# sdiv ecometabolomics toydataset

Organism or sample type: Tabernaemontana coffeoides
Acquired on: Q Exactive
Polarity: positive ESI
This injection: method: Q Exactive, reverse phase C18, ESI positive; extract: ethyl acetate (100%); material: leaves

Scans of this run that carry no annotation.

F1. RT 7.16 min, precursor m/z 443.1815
ions = {95.0862: 6.3, 122.0606: 5.5, 124.0758: 5.0, 204.1039: 5.1, 212.7706: 5.2, 218.0822: 22.8, 226.1073: 18.2, 229.0962: 4.8, 377.9389: 11.3, 377.9789: 10.9, 400.1703: 5.1, 443.1819: 100.0}

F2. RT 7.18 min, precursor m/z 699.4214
ions = {124.0757: 4.3, 187.0632: 5.3, 190.0864: 9.8, 204.1031: 5.5, 218.0808: 28.5, 224.0920: 5.2, 226.1076: 24.7, 229.0968: 3.7, 242.1020: 45.1, 274.1078: 4.8, 312.1237: 14.6, 325.1317: 3.9, 337.1544: 3.9, 354.1334: 4.3, 372.1459: 6.3, 415.1880: 5.5, 425.1702: 11.7, 443.1818: 100.0}

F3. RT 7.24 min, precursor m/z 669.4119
ions = {122.0605: 4.8, 124.0765: 10.5, 160.0758: 8.9, 166.0870: 8.9, 188.0706: 17.2, 199.0863: 4.6, 224.0919: 13.4, 226.1078: 36.9, 242.1023: 19.6, 282.1128: 17.5, 295.1208: 5.1, 307.1454: 4.6, 324.1220: 18.7, 353.1504: 10.4, 377.9504: 9.9, 385.1772: 10.1, 395.1595: 8.4, 413.1710: 100.0}

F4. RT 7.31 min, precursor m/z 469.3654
ions = {89.0604: 4.4, 366.1624: 4.2, 377.9157: 12.7, 377.9583: 15.6, 453.2167: 4.1, 469.3661: 100.0}

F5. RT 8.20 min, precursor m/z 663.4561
ions = {57.0711: 41.2, 147.1177: 4.5, 251.0482: 6.4, 307.1107: 1.8, 327.0792: 84.4, 333.6516: 1.0, 377.9919: 1.9, 378.0376: 4.6, 378.1030: 1.1, 383.1422: 80.3, 393.2913: 1.0, 439.2049: 60.4, 495.2680: 96.8, 551.3310: 33.7, 607.3931: 88.1, 663.4553: 100.0}

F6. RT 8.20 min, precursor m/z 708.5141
ions = {57.0709: 11.2, 108.9390: 4.5, 111.0654: 4.3, 147.1183: 4.8, 262.9156: 5.5, 278.2749: 4.7, 305.7568: 4.9, 327.0794: 28.7, 383.1426: 50.3, 439.2048: 56.7, 495.2684: 94.1, 522.2595: 5.2, 551.3322: 48.0, 607.3906: 31.4, 663.4547: 100.0, 708.5111: 10.1}

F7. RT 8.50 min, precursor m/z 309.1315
ions = {50.9137: 2.5, 84.9605: 3.4, 90.9775: 48.5, 110.0178: 3.0, 156.1597: 3.4, 158.9646: 4.3, 220.8837: 6.0, 221.9075: 4.6, 262.8828: 5.8, 280.9161: 3.3, 309.1316: 100.0}

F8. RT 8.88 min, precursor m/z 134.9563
ions = {55.9355: 21.9, 56.9432: 23.8, 56.9656: 3.4, 61.0116: 18.7, 62.0195: 29.9, 70.9588: 2.5, 71.9302: 12.3, 72.9380: 42.8, 79.0221: 100.0, 89.9407: 6.3, 90.9484: 20.5, 107.0499: 2.6, 107.0861: 6.5, 114.9867: 12.7, 116.9097: 6.5, 120.9408: 16.0, 123.9915: 11.5, 134.9563: 21.4}

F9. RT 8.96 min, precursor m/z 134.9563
ions = {55.9354: 21.4, 56.9432: 22.9, 61.0117: 17.6, 62.0195: 36.5, 70.9586: 3.2, 71.9302: 13.4, 72.9381: 46.6, 79.0221: 100.0, 87.9070: 2.5, 89.9404: 6.0, 90.9485: 23.1, 107.0861: 8.9, 114.9866: 16.4, 115.9816: 3.1, 116.9095: 3.2, 120.9409: 12.4, 123.9917: 10.0, 134.9562: 21.3}
